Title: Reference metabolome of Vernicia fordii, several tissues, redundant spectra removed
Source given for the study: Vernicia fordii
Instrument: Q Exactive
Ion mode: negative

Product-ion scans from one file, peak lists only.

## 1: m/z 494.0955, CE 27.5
[61.9872,100]
[227.0351,4]
[255.0303,7]
[284.0333,9]
[285.0410,9]
[431.0993,21]
[432.1029,3]

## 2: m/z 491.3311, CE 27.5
[55.3374,17]
[70.0476,100]
[70.8536,17]
[84.5885,18]
[89.2392,17]
[93.3935,16]
[348.7617,21]
[365.6412,20]
[491.3353,27]

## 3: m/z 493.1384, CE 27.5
[59.0126,6]
[71.0127,3]
[107.0130,7]
[111.0080,4]
[123.0079,4]
[125.0237,34]
[126.0270,4]
[139.0030,6]
[166.9982,10]
[168.0059,16]
[169.0138,50]
[170.0172,6]
[211.0248,65]
[271.0465,100]
[272.0497,6]
[298.9797,3]
[299.9812,5]
[300.9997,8]
[302.0039,6]
[303.0051,4]
[312.9999,5]
[314.0033,5]
[315.0052,12]
[329.0250,3]
[330.0292,8]
[331.0677,17]
[454.5443,5]
[493.1409,13]

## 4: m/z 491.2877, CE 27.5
[59.0127,31]
[61.9871,3]
[71.0127,19]
[72.9919,3]
[73.0283,2]
[83.0128,2]
[85.0284,5]
[89.0234,13]
[95.0129,2]
[101.0235,10]
[113.0236,6]
[117.0338,12]
[119.0342,5]
[119.0495,4]
[125.0235,3]
[145.0289,44]
[146.0324,2]
[163.0396,8]
[169.0136,3]
[171.1020,4]
[179.0559,2]
[187.0396,2]
[211.1342,5]
[229.1447,5]
[293.2130,8]
[311.2234,5]
[329.2339,10]
[491.2869,100]

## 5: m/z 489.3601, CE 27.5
[59.0127,62]
[233.1916,2]
[411.3279,2]
[429.3384,5]
[471.3491,4]
[489.3602,100]

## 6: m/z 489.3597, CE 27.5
[59.0127,60]
[129.0914,2]
[191.1440,1]
[193.1233,4]
[381.3177,4]
[393.3157,1]
[395.2970,2]
[411.3279,8]
[412.3305,1]
[453.3381,1]
[471.3503,4]
[489.3596,100]

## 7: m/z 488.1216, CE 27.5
[59.0126,10]
[107.0130,9]
[123.0079,9]
[125.0238,9]
[137.0238,26]
[151.0031,28]
[162.0190,13]
[164.0348,27]
[169.0140,9]
[177.0190,20]
[178.9982,11]
[186.0191,11]
[204.0299,17]
[227.0351,13]
[255.0303,25]
[269.0460,18]
[279.0309,8]
[284.0326,13]
[301.0357,35]
[306.0418,15]
[323.0436,15]
[324.0519,47]
[341.0544,33]
[342.0623,19]
[368.0993,17]
[447.0945,19]
[470.1103,17]
[488.1205,100]

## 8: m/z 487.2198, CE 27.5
[59.0127,12]
[71.0127,5]
[79.0179,1]
[83.0128,1]
[85.0286,2]
[89.0233,1]
[95.0128,2]
[97.0285,1]
[101.0234,4]
[107.0129,4]
[111.0080,3]
[113.0237,2]
[123.0081,18]
[125.0237,17]
[136.9875,1]
[139.0032,5]
[140.0110,4]
[141.0190,2]
[151.0032,13]
[161.0449,1]
[168.0059,4]
[169.0139,23]
[170.0173,1]
[211.0249,2]
[265.1814,1]
[271.0464,2]
[313.0576,1]
[487.2194,100]

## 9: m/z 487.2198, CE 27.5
[59.0127,8]
[61.9873,1]
[71.0127,4]
[73.0284,1]
[79.0178,1]
[83.0126,1]
[85.0285,2]
[89.0235,1]
[95.0128,2]
[101.0236,3]
[107.0130,3]
[111.0079,2]
[113.0235,1]
[123.0080,16]
[125.0237,16]
[127.0028,1]
[136.9875,1]
[139.0032,5]
[140.0111,4]
[141.0189,2]
[151.0032,13]
[168.0060,4]
[169.0139,21]
[170.0171,1]
[211.0251,1]
[271.0465,1]
[313.0571,1]
[487.2196,100]

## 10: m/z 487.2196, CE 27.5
[57.0333,1]
[59.0127,7]
[71.0128,4]
[79.0178,1]
[83.0128,2]
[85.0285,2]
[89.0233,2]
[95.0130,2]
[99.0077,1]
[101.0236,3]
[107.0131,3]
[111.0079,3]
[113.0234,2]
[123.0081,16]
[125.0237,22]
[136.9873,1]
[137.0237,2]
[139.0031,5]
[140.0107,3]
[141.0189,2]
[151.0031,11]
[161.0239,4]
[168.0060,4]
[169.0138,19]
[199.0962,1]
[269.0462,1]
[287.0571,1]
[487.2196,100]

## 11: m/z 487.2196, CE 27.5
[57.0333,1]
[59.0127,7]
[71.0128,4]
[79.0178,1]
[83.0128,2]
[85.0285,2]
[89.0233,2]
[95.0130,2]
[99.0077,1]
[101.0236,3]
[107.0131,3]
[111.0079,3]
[113.0234,2]
[123.0081,16]
[125.0237,22]
[136.9873,1]
[137.0237,2]
[139.0031,5]
[140.0107,3]
[141.0189,2]
[151.0031,11]
[161.0239,4]
[168.0060,4]
[169.0138,19]
[199.0962,1]
[269.0462,1]
[287.0571,1]
[487.2196,100]

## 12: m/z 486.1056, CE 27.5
[107.0127,5]
[151.0033,23]
[178.9982,14]
[227.0344,6]
[243.0306,9]
[255.0301,11]
[256.0337,8]
[271.0254,44]
[272.0304,22]
[273.0390,5]
[294.0413,8]
[295.0240,9]
[299.0204,100]
[300.0271,34]
[301.0333,41]
[302.0390,20]
[310.0363,7]
[313.0352,8]
[322.0358,15]
[323.0444,10]
[324.0515,12]
[339.0391,46]
[340.0464,28]
[419.0986,7]
[446.0863,22]
[448.0977,46]
[449.0994,5]
[486.1055,92]

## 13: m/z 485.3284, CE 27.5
[59.0126,3]
[421.3110,1]
[485.3285,100]

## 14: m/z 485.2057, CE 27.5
[59.0127,22]
[71.0127,18]
[85.0286,9]
[96.9591,34]
[96.9687,9]
[101.0236,8]
[107.0130,9]
[109.0285,8]
[123.0080,26]
[125.0237,50]
[139.0029,11]
[139.0760,11]
[145.0288,8]
[151.0031,22]
[151.0760,22]
[152.0836,8]
[165.0185,8]
[168.0060,9]
[169.0138,54]
[201.1285,10]
[204.1151,8]
[219.1401,18]
[263.1295,67]
[300.9999,14]
[305.1395,10]
[333.0626,13]
[413.1104,8]
[485.2009,100]

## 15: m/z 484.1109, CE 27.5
[59.0127,2]
[61.9872,13]
[71.0127,4]
[85.0285,3]
[95.0128,3]
[101.0234,3]
[107.0129,4]
[111.0080,3]
[113.0236,2]
[123.0080,16]
[125.0237,20]
[139.0031,5]
[140.0108,3]
[141.0189,2]
[151.0030,14]
[163.0032,2]
[168.0060,5]
[169.0138,25]
[300.9990,4]
[421.1150,100]
[422.1183,13]

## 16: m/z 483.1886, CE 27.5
[59.0127,3]
[71.0127,3]
[85.0285,1]
[89.0234,1]
[95.0129,2]
[96.9591,3]
[101.0234,2]
[107.0130,3]
[111.0080,3]
[113.0235,1]
[123.0080,14]
[125.0237,17]
[126.0269,1]
[136.9873,1]
[139.0029,4]
[140.0112,3]
[141.0189,2]
[151.0031,10]
[168.0060,4]
[169.0138,25]
[170.0177,1]
[177.0403,2]
[211.0247,3]
[271.0455,3]
[289.0736,1]
[301.0000,2]
[313.0581,1]
[483.1883,100]

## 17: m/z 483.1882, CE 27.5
[55.0176,1]
[59.0127,3]
[67.0179,1]
[71.0127,3]
[73.0285,1]
[79.0176,1]
[83.0129,1]
[85.0283,2]
[95.0130,2]
[101.0234,2]
[107.0129,3]
[111.0080,2]
[113.0237,1]
[123.0080,16]
[124.0154,1]
[125.0237,16]
[127.0034,1]
[136.9874,1]
[139.0030,5]
[140.0112,3]
[141.0190,2]
[151.0032,11]
[168.0061,4]
[169.0138,19]
[170.0171,1]
[211.0240,1]
[313.0573,1]
[483.1882,100]

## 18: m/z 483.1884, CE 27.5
[59.0127,4]
[71.0127,4]
[79.0179,1]
[85.0286,2]
[95.0129,2]
[101.0234,2]
[107.0129,5]
[111.0079,3]
[123.0080,19]
[124.0165,2]
[125.0236,21]
[136.9875,2]
[139.0030,6]
[140.0110,5]
[141.0187,2]
[151.0031,14]
[168.0060,5]
[169.0138,30]
[170.0170,1]
[177.0403,3]
[211.0247,3]
[255.0294,2]
[271.0219,3]
[271.0472,2]
[300.0282,7]
[301.0350,5]
[447.0945,8]
[483.1882,100]

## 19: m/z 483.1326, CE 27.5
[59.0126,8]
[67.0178,4]
[71.0127,8]
[85.0284,4]
[93.0336,21]
[96.9591,12]
[101.0234,4]
[109.0292,3]
[111.0443,12]
[117.0338,10]
[119.0495,44]
[123.0079,3]
[125.0238,6]
[137.0237,14]
[145.0289,49]
[155.0345,26]
[163.0396,48]
[164.0427,3]
[169.0137,8]
[173.0451,100]
[174.0483,3]
[277.1661,7]
[319.0829,55]
[320.0863,5]
[337.0936,29]
[338.0981,3]
[423.2246,12]
[483.1294,18]

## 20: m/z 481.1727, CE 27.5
[59.0127,3]
[61.9872,2]
[69.0335,2]
[71.0127,5]
[81.0335,2]
[85.0285,5]
[95.0129,4]
[101.0238,2]
[108.0208,60]
[109.0287,40]
[113.0234,2]
[123.0080,4]
[123.0444,2]
[125.0237,4]
[139.1122,3]
[145.0288,1]
[152.0109,65]
[153.0188,19]
[163.0396,2]
[165.0191,1]
[169.0137,4]
[183.1017,2]
[289.0732,1]
[300.9995,2]
[315.0723,2]
[341.0662,2]
[421.2087,1]
[481.1725,100]

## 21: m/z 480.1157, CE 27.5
[59.0127,3]
[61.9872,100]

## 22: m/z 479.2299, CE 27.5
[59.0127,100]
[61.9872,3]
[71.0127,26]
[85.0284,4]
[89.0234,39]
[101.0235,14]
[113.0236,12]
[119.0342,17]
[131.0346,2]
[143.0345,4]
[161.0452,6]
[179.0557,17]

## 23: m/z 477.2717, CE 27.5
[59.0127,100]
[61.9872,7]
[71.0128,72]
[72.9919,5]
[73.0284,13]
[83.0127,8]
[85.0285,21]
[87.0078,4]
[89.0234,60]
[95.0129,4]
[99.0079,5]
[101.0235,51]
[113.0236,31]
[119.0343,28]
[125.0236,7]
[131.0344,4]
[143.0344,10]
[161.0451,32]
[169.0138,8]
[179.0559,23]
[255.1968,6]
[270.9896,10]
[298.9842,13]
[313.0000,4]
[314.0083,13]
[315.1971,4]
[417.2503,58]
[418.2540,9]

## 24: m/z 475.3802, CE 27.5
[59.0126,3]
[83.8978,1]
[125.0243,1]
[128.9262,1]
[169.0135,1]
[290.0644,1]
[291.2329,2]
[341.0789,1]
[431.3923,4]
[432.3953,1]
[475.3812,100]

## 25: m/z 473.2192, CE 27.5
[59.0126,100]

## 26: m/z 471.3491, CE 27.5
[59.0126,1]
[69.3596,2]
[471.3493,100]

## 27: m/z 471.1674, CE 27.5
[57.0334,11]
[59.0126,3]
[83.0128,4]
[105.0338,4]
[125.0237,100]
[126.0272,3]
[137.0238,7]
[161.0239,39]
[162.0274,3]
[169.0140,2]
[177.0553,4]
[269.0470,3]
[287.0568,9]
[305.0673,4]

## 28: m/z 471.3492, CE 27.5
[59.0127,37]
[83.0493,1]
[87.0077,2]
[165.1281,1]
[471.3491,100]

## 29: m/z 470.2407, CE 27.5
[59.0127,27]
[61.9872,3]
[71.0127,9]
[78.9580,8]
[79.9563,5]
[85.0284,3]
[87.0078,2]
[89.0234,5]
[94.0290,3]
[96.9592,100]
[96.9684,17]
[97.9585,4]
[98.0238,38]
[98.9550,11]
[99.0078,4]
[99.0189,6]
[101.0236,6]
[110.0239,9]
[113.0238,4]
[123.0080,5]
[125.0238,7]
[151.0036,3]
[161.0453,3]
[169.0139,6]
[179.0556,2]
[193.0140,4]
[383.2089,5]
[410.2184,5]

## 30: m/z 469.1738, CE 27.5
[59.0127,3]
[78.9579,9]
[79.9563,5]
[96.9592,100]
[96.9684,19]
[98.0238,4]

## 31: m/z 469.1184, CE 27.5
[59.0126,2]
[78.9580,8]
[79.9563,6]
[96.9592,100]
[96.9683,16]
[98.0237,3]
[469.1182,25]

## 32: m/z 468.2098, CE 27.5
[59.0126,18]
[60.0160,3]
[61.0169,3]
[61.9872,100]
[89.0236,2]
[107.0130,5]
[109.0291,3]
[123.0078,3]
[125.0238,33]
[126.0272,7]
[152.0111,3]
[153.0180,3]
[165.0189,6]
[169.0139,47]
[170.0173,10]
[180.0431,3]
[195.0660,5]
[245.0102,2]
[275.0201,5]
[299.9920,4]
[300.9995,31]
[302.0032,16]
[303.0042,4]
[316.0765,2]

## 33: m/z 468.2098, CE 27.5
[59.0127,21]
[60.0161,3]
[61.0169,4]
[61.9872,100]
[69.0335,4]
[71.0128,2]
[107.0129,6]
[123.0081,5]
[125.0237,63]
[126.0270,13]
[152.0111,3]
[153.0193,3]
[165.0186,5]
[169.0138,94]
[170.0172,23]
[171.0188,3]
[180.0424,3]
[195.0663,7]
[201.0194,4]
[229.0144,5]
[245.0090,3]
[257.0092,3]
[275.0201,9]
[276.0233,4]
[299.9922,8]
[300.9995,64]
[302.0030,31]
[303.0049,6]

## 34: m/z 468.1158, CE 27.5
[59.0127,3]
[61.9872,100]
[125.0239,3]
[169.0139,3]

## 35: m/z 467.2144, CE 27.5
[58.0047,3]
[59.0126,100]
[71.0127,35]
[72.9918,3]
[73.0283,26]
[83.0128,3]
[85.0284,11]
[87.0077,8]
[87.0441,4]
[89.0234,35]
[101.0235,56]
[103.0391,21]
[113.0237,7]
[115.0393,5]
[119.0343,14]
[125.0236,6]
[131.0342,12]
[143.0344,14]
[145.0501,6]
[163.0607,79]
[164.0638,3]
[169.0145,3]
[179.0556,5]
[205.0716,28]
[265.0938,8]
[323.1242,4]
[407.1928,45]
[408.1961,5]

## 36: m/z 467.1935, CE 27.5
[59.0127,4]
[61.9872,2]
[71.0127,4]
[73.0283,1]
[79.0179,1]
[83.0127,1]
[85.0285,2]
[95.0128,2]
[101.0235,2]
[107.0130,3]
[111.0079,3]
[113.0235,1]
[123.0080,14]
[124.0160,1]
[125.0237,15]
[127.0029,1]
[136.9876,1]
[139.0029,4]
[140.0109,4]
[141.0187,2]
[151.0031,10]
[168.0060,5]
[169.0138,21]
[211.0247,6]
[271.0460,4]
[300.9997,2]
[313.0578,1]
[467.1929,100]

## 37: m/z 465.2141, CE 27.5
[59.0127,100]
[71.0127,2]
[109.0287,4]
[123.0079,2]
[125.0238,4]
[137.0236,2]
[139.0394,2]
[163.0033,3]
[169.0135,4]
[217.1232,4]
[235.1336,2]
[309.1501,4]
[327.1600,5]
[356.0571,3]
[405.1917,4]

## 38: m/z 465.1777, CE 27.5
[59.0126,10]
[71.0127,9]
[73.0284,2]
[83.0129,2]
[85.0285,4]
[89.0234,3]
[95.0127,2]
[97.0286,2]
[101.0234,6]
[107.0130,8]
[111.0078,4]
[113.0234,3]
[123.0080,19]
[125.0237,32]
[136.9873,2]
[139.0031,6]
[140.0108,5]
[141.0187,2]
[151.0031,10]
[161.0450,2]
[168.0061,9]
[169.0138,44]
[211.0247,32]
[271.0465,50]
[272.0505,2]
[300.9998,2]
[313.0576,2]
[465.1770,100]

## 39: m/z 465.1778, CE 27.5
[59.0127,4]
[61.9871,1]
[71.0127,4]
[72.9919,1]
[73.0283,1]
[75.0078,1]
[79.0180,1]
[83.0126,2]
[85.0283,2]
[95.0128,2]
[101.0235,3]
[107.0129,4]
[111.0079,3]
[113.0239,2]
[123.0081,16]
[125.0237,18]
[127.0030,1]
[136.9872,1]
[139.0030,5]
[140.0110,4]
[141.0188,2]
[151.0031,13]
[168.0060,4]
[169.0139,25]
[170.0171,1]
[177.0400,3]
[313.0551,1]
[465.1775,100]

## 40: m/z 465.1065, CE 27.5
[59.0127,4]
[71.0128,9]
[79.0180,4]
[85.0287,4]
[95.0131,6]
[101.0236,4]
[107.0129,18]
[107.0494,33]
[111.0080,6]
[113.0237,4]
[123.0081,34]
[125.0237,92]
[139.0031,11]
[140.0110,8]
[141.0190,5]
[151.0029,20]
[151.0394,5]
[168.0060,7]
[169.0138,97]
[299.9937,5]
[300.9983,10]
[301.9983,9]
[303.0051,5]
[313.0571,18]
[421.1152,51]
[422.1177,5]
[447.0927,8]
[465.1065,100]

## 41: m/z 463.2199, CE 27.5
[59.0127,12]
[71.0127,7]
[83.0491,5]
[89.0234,6]
[101.0235,6]
[113.0237,3]
[125.0238,4]
[149.0601,3]
[151.0032,5]
[161.0451,3]
[163.1127,3]
[169.0138,5]
[178.9985,5]
[209.1182,100]
[210.1216,7]
[214.0271,3]
[227.1289,19]
[241.1447,9]
[253.0932,15]
[259.0257,3]
[270.0171,3]
[271.0253,24]
[287.0202,10]
[300.0277,8]
[301.0351,6]
[316.0229,48]
[317.0292,14]
[463.2191,6]

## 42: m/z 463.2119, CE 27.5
[59.0126,8]
[71.0127,9]
[73.0283,4]
[78.9579,100]
[83.0127,2]
[85.0284,5]
[96.9687,37]
[101.0236,8]
[102.0265,2]
[113.0237,3]
[209.1182,5]
[259.0239,2]
[271.0251,6]
[287.0201,3]
[299.2025,18]
[299.9923,5]
[300.2057,24]
[300.9995,4]
[301.1582,15]
[301.2091,35]
[316.0229,14]
[317.0292,3]
[463.2113,46]

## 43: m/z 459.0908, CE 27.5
[59.0126,4]
[61.9872,8]
[71.0128,5]
[82.0289,19]
[95.0129,2]
[107.0131,8]
[111.0081,2]
[123.0080,14]
[125.0237,43]
[139.0034,7]
[140.0106,3]
[151.0031,11]
[161.0241,2]
[166.9987,2]
[168.0059,7]
[169.0139,54]
[170.0176,3]
[190.0506,2]
[193.0131,2]
[211.0251,13]
[241.0364,2]
[270.0396,9]
[271.0460,11]
[300.9996,5]
[313.0574,6]
[336.0708,4]
[396.0945,100]
[397.0980,12]

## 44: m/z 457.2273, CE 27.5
[99.9248,4]
[115.9199,100]
[116.9199,6]
[116.9278,5]
[172.9543,7]
[457.2279,7]

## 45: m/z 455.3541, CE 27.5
[407.3326,1]
[455.3541,100]

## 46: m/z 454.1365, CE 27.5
[59.0127,2]
[71.0128,4]
[95.0128,4]
[107.0129,6]
[109.0288,2]
[111.0080,10]
[123.0080,16]
[125.0237,43]
[137.0236,3]
[138.0191,2]
[139.0030,14]
[140.0108,4]
[140.0711,45]
[141.0188,8]
[151.0031,13]
[153.0188,5]
[161.0236,4]
[166.9981,3]
[168.0061,4]
[169.0138,50]
[170.0171,2]
[182.9931,5]
[257.0454,2]
[273.0409,4]
[285.0408,4]
[303.0516,10]
[313.0576,9]
[454.1367,100]

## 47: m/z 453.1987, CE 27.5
[59.0126,100]
[71.0127,27]
[73.0283,15]
[85.0286,9]
[87.0077,6]
[89.0234,41]
[101.0235,45]
[103.0390,14]
[109.0288,9]
[113.0236,9]
[119.0343,15]
[119.0494,9]
[123.0445,8]
[125.0238,16]
[131.0343,8]
[143.0341,13]
[151.0397,6]
[163.0607,71]
[169.0141,13]
[179.0557,7]
[203.0714,10]
[205.0713,19]
[247.0256,6]
[265.0929,10]
[289.0726,41]
[300.9987,6]
[315.0882,10]
[393.1773,47]

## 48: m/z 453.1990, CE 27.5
[58.0048,4]
[59.0127,93]
[71.0127,60]
[72.9921,5]
[73.0284,10]
[83.0127,4]
[85.0285,10]
[87.0079,8]
[89.0234,100]
[101.0235,43]
[107.0130,7]
[113.0236,11]
[119.0343,6]
[123.0078,3]
[125.0238,17]
[131.0343,40]
[149.0451,90]
[169.0138,21]
[179.0555,3]
[191.0559,20]
[247.0248,4]
[273.0043,4]
[289.0724,3]
[290.0069,4]
[300.9998,13]
[302.0025,3]
[393.1777,65]
[394.1816,8]

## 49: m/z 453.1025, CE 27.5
[78.9579,83]
[96.9591,10]
[96.9687,5]
[110.9844,100]
[453.1042,2]

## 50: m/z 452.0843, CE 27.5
[59.0127,2]
[71.0127,4]
[107.0129,4]
[108.0208,11]
[123.0080,6]
[125.0237,30]
[138.0190,100]
[139.0034,2]
[139.0225,3]
[151.0032,5]
[169.0138,49]
[170.0173,2]
[211.0250,2]
[313.0571,68]
[314.0605,5]
[452.0840,40]

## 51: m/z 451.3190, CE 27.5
[59.0127,100]
[78.9581,2]
[81.0336,2]
[83.0492,11]
[391.2980,38]
[392.3026,6]
